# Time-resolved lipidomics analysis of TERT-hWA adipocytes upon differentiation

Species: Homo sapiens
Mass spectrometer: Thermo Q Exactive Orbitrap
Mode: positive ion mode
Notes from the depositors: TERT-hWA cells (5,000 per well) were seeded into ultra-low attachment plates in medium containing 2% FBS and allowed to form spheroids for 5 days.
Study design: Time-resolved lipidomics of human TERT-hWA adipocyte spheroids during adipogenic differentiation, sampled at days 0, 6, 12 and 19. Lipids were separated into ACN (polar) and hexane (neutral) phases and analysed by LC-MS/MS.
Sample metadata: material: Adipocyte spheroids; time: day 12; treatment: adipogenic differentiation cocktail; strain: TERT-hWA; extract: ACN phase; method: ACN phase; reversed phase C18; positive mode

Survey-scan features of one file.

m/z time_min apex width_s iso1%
352.2483 30.69 1.3e5 604 -
301.9884 30.69 6.5e4 297 -
585.4506 30.69 6.1e4 88 -
568.3251 30.69 4.9e4 56 -
534.8634 30.73 1.4e5 435 -
497.4251 30.73 9.0e4 831 -
359.8592 30.73 5.5e4 40 -
370.1290 30.78 1.6e5 754 -
584.4741 30.78 1.6e5 882 34
346.0321 30.78 6.8e4 80 -
439.8725 30.78 6.4e4 111 -
310.2005 30.78 6.1e4 58 -
279.1944 30.78 5.9e4 32 -
336.2383 30.78 5.8e4 24 -
291.1942 30.78 4.8e4 21 -
285.1313 30.82 1.7e5 652 -
341.1575 30.82 1.6e5 671 -
303.2897 30.82 1.1e5 647 -
267.2687 30.82 6.3e4 56 -
269.0746 30.82 5.9e4 32 -
290.9527 30.82 5.7e4 27 -
601.4723 30.82 5.3e4 27 -
480.8414 30.87 1.4e5 1262 -
352.2339 30.87 5.6e4 40 -
466.8756 30.91 1.6e5 432 -
421.8890 30.91 4.9e4 27 -
439.2313 30.91 4.8e4 29 -
386.9189 30.91 4.7e4 37 -
271.2272 30.96 6.8e4 114 -
613.1839 30.96 6.4e4 180 -
367.2102 30.96 6.0e4 228 -
567.3219 31.00 1.6e5 826 -
293.1730 31.00 1.4e5 791 -
493.8948 31.00 5.8e4 13 -
524.8345 31.00 5.6e4 19 -
268.1992 31.00 5.3e4 37 -
305.2525 31.04 1.2e5 432 -
297.1314 31.04 1.2e5 554 -
306.1914 31.04 9.0e4 658 -
441.2107 31.04 7.1e4 432 -
348.2022 31.04 6.3e4 64 -
303.9852 31.09 6.8e4 265 -
300.2170 31.09 5.4e4 45 -
311.1845 31.13 9.1e4 642 -
463.1317 31.13 7.0e4 231 -
371.1013 31.13 6.0e4 29 -
560.5218 31.13 5.9e4 24 -
330.2642 31.13 5.0e4 48 -
293.1363 31.18 8.4e4 855 -
497.3982 31.18 7.3e4 289 -
305.1722 31.18 5.6e4 66 -
391.3112 31.18 4.9e4 72 -
562.3665 31.22 1.8e5 804 -
270.2795 31.22 1.1e5 1020 -
538.8006 31.22 6.3e4 90 -
349.2373 31.22 6.3e4 127 -
688.5219 31.22 5.3e4 27 -
561.8820 31.22 4.9e4 24 -
309.1678 31.27 9.9e4 660 -
470.8126 31.27 7.1e4 138 -
309.2839 31.27 5.7e4 64 -
374.0636 31.27 5.6e4 42 -
378.9009 31.27 5.3e4 42 -
300.1138 31.27 5.1e4 69 -
281.0999 31.27 4.8e4 37 -
283.9732 31.27 4.5e4 21 -
601.4721 31.31 5.8e4 35 -
272.1496 31.35 1.7e5 743 -
353.2303 31.35 6.6e4 74 -
626.2128 31.35 6.6e4 90 -
291.1568 31.35 5.6e4 32 -
299.1848 31.35 4.9e4 27 -
325.1627 31.40 1.3e5 791 -
265.1802 31.40 1.3e5 522 -
283.1903 31.40 8.3e4 839 -
400.2975 31.40 7.8e4 432 -
774.2742 31.40 6.6e4 149 -
391.1077 31.44 1.3e5 895 -
308.9405 31.44 1.3e5 371 -
628.5002 31.44 1.1e5 695 -
470.2464 31.44 1.1e5 448 -
295.1900 31.44 7.4e4 512 -
555.4665 31.44 6.6e4 265 -
738.8257 31.44 6.2e4 138 -
297.2056 31.44 5.1e4 104 -
284.9936 31.49 1.5e5 329 -
658.5110 31.49 1.4e5 988 -
602.8508 31.49 1.1e5 337 -
628.1944 31.49 6.8e4 50 -
353.1940 31.49 6.6e4 167 -
306.2428 31.49 6.5e4 61 -
301.1634 31.49 5.9e4 95 -
284.3315 31.49 5.7e4 42 -
410.9403 31.49 5.5e4 56 -
267.1580 31.53 1.3e5 908 -
468.8731 31.53 5.9e4 66 -
600.4689 31.58 1.7e5 940 -
344.8661 31.58 1.5e5 810 -
333.3001 31.58 1.2e5 820 -
313.2740 31.58 1.2e5 461 -
283.2260 31.58 8.2e4 1045 -
399.2003 31.58 7.5e4 82 -
252.0507 31.58 5.7e4 154 -
777.8130 31.62 7.1e4 66 -
478.9275 31.62 6.5e4 133 -
357.9194 31.62 5.8e4 93 -
339.2886 31.62 4.8e4 27 -
307.3043 31.62 4.5e4 27 -
283.1524 31.66 1.6e5 740 -
383.1688 31.66 9.0e4 834 -
334.3319 31.66 5.2e4 24 -
328.2484 31.66 5.1e4 19 -
378.3214 31.66 5.0e4 32 -
412.8538 31.71 1.7e5 1227 -
369.8882 31.71 1.6e5 975 -
325.1995 31.71 9.4e4 799 -
258.1704 31.71 7.2e4 1159 -
305.2455 31.71 6.3e4 231 -
359.8593 31.71 6.0e4 29 -
344.0351 31.71 5.8e4 74 -
563.8223 31.75 5.5e4 29 -
682.8072 31.80 1.3e5 207 -
573.8510 31.80 1.2e5 247 -
616.8165 31.80 9.4e4 244 -
709.8258 31.80 8.0e4 202 -
545.8943 31.80 5.9e4 24 -
304.2124 31.80 5.6e4 27 -
341.1946 31.84 8.9e4 631 -
752.7918 31.84 7.3e4 77 -
429.3197 31.84 6.3e4 27 -
322.2957 31.84 6.1e4 109 -
380.2285 31.84 6.0e4 98 -
477.3333 31.84 5.6e4 104 -
498.4010 31.89 6.4e4 53 -
352.2340 31.89 5.5e4 53 -
253.1208 31.89 5.2e4 21 -
505.8637 31.93 1.5e5 307 -
311.2561 31.93 1.2e5 1254 -
385.1543 31.93 1.1e5 823 -
420.9688 31.93 1.1e5 313 -
286.1653 31.93 5.8e4 40 -
414.3134 31.97 1.6e5 498 -
369.1890 31.97 1.2e5 671 -
339.1785 31.97 6.6e4 143 -
257.1749 31.97 6.6e4 53 -
387.1362 31.97 6.0e4 40 -
497.3981 31.97 5.9e4 29 -
371.8851 31.97 5.2e4 29 -
327.1418 32.02 1.8e5 817 -
381.1890 32.02 1.0e5 724 -
317.1362 32.02 8.5e4 860 -
399.2499 32.02 6.9e4 215 -
672.5263 32.02 6.3e4 40 -
381.3412 32.02 6.0e4 58 -
493.8946 32.02 5.5e4 58 -
374.0633 32.02 5.1e4 13 -
546.8321 32.06 1.8e5 284 -
349.0604 32.06 1.6e5 959 -
428.1994 32.06 1.6e5 791 -
548.8292 32.06 1.2e5 265 -
289.1776 32.06 6.2e4 127 -
290.2774 32.06 5.6e4 24 -
816.8420 32.06 5.3e4 35 -
300.2169 32.06 5.2e4 19 -
313.1624 32.11 1.7e5 860 -
362.2167 32.11 1.3e5 882 -
326.2546 32.11 6.1e4 13 -
538.1639 32.11 6.1e4 37 -
279.1942 32.11 6.0e4 19 -
468.8730 32.11 5.7e4 32 -
305.1721 32.11 5.7e4 45 -
385.2354 32.15 1.1e5 980 -
513.3718 32.15 8.9e4 170 -
319.2846 32.15 6.6e4 32 -
334.2953 32.15 6.1e4 24 -
353.2302 32.15 5.3e4 42 -
684.8041 32.19 9.0e4 165 -
276.1448 32.19 5.8e4 37 -
601.4725 32.19 5.4e4 29 -
371.1013 32.19 5.0e4 37 -
276.2620 32.19 5.0e4 16 -
394.3014 32.24 1.0e5 270 -
367.1732 32.24 9.2e4 828 -
265.1050 32.24 7.6e4 650 -
702.5371 32.24 6.5e4 151 -
613.1837 32.24 5.8e4 34 -
300.1810 32.24 5.6e4 130 -
585.4499 32.24 5.4e4 27 -
415.2731 32.28 1.9e5 983 -
253.1419 32.28 1.3e5 769 -
455.3140 32.28 7.8e4 943 -
273.1391 32.28 6.1e4 19 -
267.2688 32.28 5.7e4 37 -
291.1569 32.28 5.2e4 37 -
253.1050 32.33 7.5e4 636 -
341.0939 32.33 6.6e4 29 -
665.4616 32.33 6.6e4 74 -
448.3511 32.33 6.2e4 27 -
531.4780 32.33 5.7e4 16 -
360.2022 32.33 5.5e4 19 -
